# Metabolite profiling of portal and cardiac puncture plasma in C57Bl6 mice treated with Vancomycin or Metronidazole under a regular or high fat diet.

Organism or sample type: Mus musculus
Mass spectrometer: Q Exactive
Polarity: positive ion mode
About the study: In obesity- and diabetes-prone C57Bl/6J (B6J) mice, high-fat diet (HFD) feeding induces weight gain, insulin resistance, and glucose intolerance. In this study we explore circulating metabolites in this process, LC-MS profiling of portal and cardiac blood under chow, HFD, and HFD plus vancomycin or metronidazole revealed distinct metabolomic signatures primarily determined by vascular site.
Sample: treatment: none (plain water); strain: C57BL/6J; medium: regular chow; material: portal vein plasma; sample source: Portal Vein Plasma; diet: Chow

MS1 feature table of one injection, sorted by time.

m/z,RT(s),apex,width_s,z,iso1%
240.100,494,1.7e6,4,1,18
534.314,494,1.2e6,4,1,30
247.165,494,1.1e6,10,-,-
518.315,494,9.2e5,10,2,54
550.288,494,6.6e5,3,1,30
160.034,494,5.7e5,2,-,-
70.065,495,2.7e6,2,-,-
138.052,495,6.9e5,3,1,6
146.117,495,4.9e5,4,1,11
382.117,495,5.4e5,3,1,23
413.320,495,2.8e5,4,-,-
172.058,496,1.1e6,3,2,25
207.164,496,2.8e5,3,2,27
398.091,496,8.2e5,3,1,21
180.571,496,2.7e5,3,2,23
276.178,496,2.5e5,4,1,24
210.057,496,4.8e5,3,1,12
217.128,496,3.9e5,3,-,-
139.020,496,1.6e6,3,1,8
220.018,496,1.4e6,6,1,9
227.083,496,4.8e5,3,1,10
202.052,496,2.4e5,3,-,-
218.047,496,2.0e5,4,-,-
169.031,497,1.4e6,3,-,-
121.064,497,2.6e5,3,-,-
139.122,497,3.7e5,14,-,-
191.102,497,2.4e5,5,-,-
392.255,498,5.9e5,2,1,27
123.080,498,2.1e5,27,-,-
245.179,500,4.7e5,4,-,-
207.206,500,1.6e6,2,1,10
148.113,500,2.3e5,5,-,-
243.182,500,1.5e6,4,-,-
190.106,500,2.0e5,4,-,-
104.110,501,2.5e6,3,-,-
116.106,501,2.4e5,3,-,-
199.156,501,2.5e5,3,-,-
365.114,502,7.0e5,4,1,19
81.017,502,4.1e5,54,-,-
193.149,502,2.1e5,3,-,-
540.829,502,8.0e5,6,-,-
173.200,502,4.0e5,35,-,-
175.107,502,2.2e5,3,-,-
391.281,502,2.2e5,2,-,-
179.151,503,2.4e5,3,-,-
263.231,503,2.4e5,3,-,-
123.080,503,2.8e5,18,-,-
357.294,503,1.2e6,3,1,16
173.077,503,2.2e5,4,-,-
161.130,504,1.4e6,3,1,10
540.327,504,1.3e6,6,1,19
182.114,504,4.1e5,3,-,-
385.289,504,7.5e5,5,-,-
86.096,504,2.1e5,2,-,-
297.142,504,3.6e5,6,-,-
132.070,505,9.4e5,2,-,-
276.142,505,3.6e5,3,-,-
375.713,505,9.6e5,4,2,46
217.117,505,2.9e5,3,-,-
143.154,506,5.3e5,246,-,-
152.021,506,3.1e5,7,-,-
518.314,506,2.2e5,4,-,-
275.026,506,2.0e5,3,-,-
140.995,506,7.2e5,13,-,-
163.122,506,3.2e5,4,-,-
80.024,506,2.1e5,17,-,-
142.990,506,2.1e5,10,-,-
114.066,506,6.3e5,6,-,-
234.000,506,4.7e5,3,-,-
202.074,506,3.0e5,3,-,-
133.073,507,3.1e6,4,1,5
416.195,507,2.7e6,4,1,13
547.264,507,8.8e5,3,1,19
143.958,507,6.3e5,11,-,-
678.330,507,5.9e5,3,1,29
176.040,507,5.1e5,5,-,-
301.100,507,2.3e5,3,-,-
438.176,507,1.9e5,3,-,-
90.054,507,2.0e6,4,1,3
525.282,507,3.8e5,3,1,13
307.108,507,3.6e5,3,-,-
432.168,507,2.5e5,3,-,-
155.055,507,2.0e5,3,-,-
264.141,507,3.5e5,3,-,-
141.983,507,2.8e5,10,-,-
205.081,507,2.6e5,4,-,-
348.151,507,2.3e5,5,-,-
496.337,507,3.0e5,9,-,-
134.083,507,2.9e5,3,-,-
180.571,508,1.0e6,4,2,22
172.058,508,6.5e5,3,-,-
131.533,508,3.3e5,8,-,-
111.020,508,3.2e5,11,-,-
188.977,508,2.6e5,12,-,-
132.081,508,1.5e6,2,-,-
347.147,508,9.8e5,6,-,-
132.085,508,3.4e5,3,-,-
201.085,508,2.6e5,3,-,-
491.204,509,6.8e5,4,1,27
139.987,509,6.1e5,14,-,-
161.969,509,2.7e5,12,-,-
145.954,509,3.7e5,11,-,-
190.118,509,3.3e5,4,-,-
145.169,509,2.7e5,52,-,-
132.101,509,2.6e5,5,-,-
513.186,509,2.4e5,4,1,42
257.201,509,1.4e6,4,2,22
228.006,509,2.9e5,11,-,-
189.122,510,1.1e6,4,1,11
583.400,510,2.8e5,3,1,32
226.011,510,7.9e5,12,1,9
195.122,510,7.3e5,459,-,-
245.074,510,2.8e5,15,-,-
409.112,510,2.2e5,11,1,18
198.084,511,2.9e6,3,1,6
562.339,511,1.6e6,8,2,58
292.203,511,1.3e6,4,2,25
102.127,511,9.5e5,2,-,-
428.331,511,2.7e5,4,1,25
220.065,511,2.5e5,4,-,-
214.058,511,7.2e5,2,1,8
181.987,511,2.7e5,13,1,7
113.070,511,2.1e5,4,-,-
241.057,511,2.4e5,4,1,14
118.086,512,7.2e5,2,-,-
301.209,512,2.5e5,5,2,29
197.089,512,3.1e5,3,-,-
175.107,512,2.6e6,2,1,10
173.077,512,2.5e5,14,-,-
146.080,513,4.9e5,4,1,8
387.305,513,3.7e5,4,1,23
288.103,515,4.8e5,4,1,16
144.555,515,2.9e5,3,-,-
154.067,515,3.6e5,4,-,-
343.085,515,1.8e6,4,1,17
327.111,515,1.2e6,4,1,19
102.127,515,8.7e5,2,-,-
194.095,515,2.7e5,4,2,21
609.251,515,2.1e5,3,1,42
272.206,516,2.9e5,4,-,-
198.086,517,4.5e5,3,1,11
148.096,517,3.5e5,4,-,-
128.018,517,4.2e5,1,-,-
221.670,517,3.5e5,4,-,-
160.096,517,3.4e5,3,1,12
238.043,517,2.0e5,3,-,-
132.076,517,1.4e6,2,-,-
255.089,517,3.2e5,3,1,11
198.052,517,1.9e5,4,-,-
216.062,518,1.9e6,3,1,6
221.168,518,1.3e6,4,1,4
94.045,518,2.7e5,1,-,-
262.127,518,2.3e5,4,-,-
246.132,518,4.3e5,3,-,-
245.159,518,4.4e5,4,1,9
293.211,518,2.1e5,3,2,31
584.352,519,1.7e6,8,2,52
112.006,519,7.8e5,1,-,-
253.182,519,4.5e5,5,-,-
114.558,520,3.8e5,2,-,-
256.211,520,1.1e6,4,1,15
170.048,520,2.0e5,4,-,-
261.142,520,3.1e5,4,1,14
146.029,521,6.3e5,7,-,-
114.558,521,5.8e5,3,-,-
85.027,521,2.1e5,1,-,-
94.045,521,2.5e6,2,-,-
102.127,521,1.0e6,9,-,-
284.206,521,5.7e5,5,-,-
291.974,521,5.3e5,5,1,30
193.061,521,4.1e5,5,1,15
268.959,521,3.4e5,5,1,22
94.545,521,3.0e5,6,-,-
100.111,521,2.7e5,15,-,-
123.040,521,5.0e5,5,1,17
82.013,521,4.1e5,5,-,-
355.977,521,2.8e5,3,-,-
188.021,521,2.7e5,5,-,-
155.029,521,2.3e5,4,-,-
241.998,521,2.6e6,5,1,23
82.537,521,7.1e5,5,-,-
95.043,521,4.1e5,6,-,-
244.211,522,2.2e6,3,1,14
146.979,522,2.9e5,32,-,-
177.995,522,2.2e5,6,-,-
225.985,522,2.0e5,3,-,-
129.019,522,1.3e6,6,1,8
111.009,522,1.2e6,5,-,-
94.546,522,3.3e5,3,-,-
100.111,522,2.6e5,3,-,-
239.147,522,2.4e5,42,-,-
85.028,522,8.1e5,2,-,-
223.987,522,5.7e5,5,-,-
73.531,522,2.1e5,2,-,-
276.117,523,5.1e5,5,-,-
205.115,523,2.9e5,4,-,-
100.075,523,2.9e5,8,-,-
205.120,523,1.6e6,4,-,-
130.086,523,5.9e5,5,1,12
151.041,523,2.5e5,3,-,-
